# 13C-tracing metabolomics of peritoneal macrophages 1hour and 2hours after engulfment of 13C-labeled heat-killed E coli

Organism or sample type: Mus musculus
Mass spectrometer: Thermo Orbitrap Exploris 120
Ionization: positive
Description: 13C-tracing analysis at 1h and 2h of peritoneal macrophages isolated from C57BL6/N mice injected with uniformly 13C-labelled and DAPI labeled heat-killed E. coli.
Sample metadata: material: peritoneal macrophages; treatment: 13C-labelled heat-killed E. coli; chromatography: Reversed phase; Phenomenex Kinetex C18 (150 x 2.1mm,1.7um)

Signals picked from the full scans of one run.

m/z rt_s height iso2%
412.778 225 2.0e5 -
407.346 225 1.9e5 -
227.016 225 1.6e5 -
330.916 225 9.6e5 -
131.035 225 4.9e5 -
434.306 225 4.3e5 -
310.162 225 4.0e5 -
420.764 225 3.6e5 -
312.943 225 3.6e5 -
434.735 225 3.5e5 -
152.047 225 3.4e5 -
114.518 225 3.2e5 -
332.911 225 2.7e5 -
320.887 225 2.5e5 -
154.486 225 2.5e5 -
168.016 225 2.4e5 -
386.762 225 2.4e5 -
131.055 225 2.4e5 -
450.727 225 2.1e5 -
92.522 225 1.9e5 -
435.733 225 1.9e5 -
424.766 225 1.5e5 -
184.485 226 8.7e5 -
415.261 226 6.6e5 -
119.514 226 4.6e5 -
121.023 226 4.6e5 -
176.492 226 3.5e5 -
123.049 226 3.5e5 -
200.000 226 3.3e5 -
448.751 226 3.3e5 -
398.341 226 3.1e5 -
406.748 226 2.8e5 -
130.035 226 2.7e5 -
174.999 226 2.2e5 -
454.249 226 1.9e5 -
491.759 226 1.8e5 -
341.924 226 1.6e5 -
187.978 226 1.1e5 -
181.996 226 6.8e5 -
131.023 226 6.4e5 -
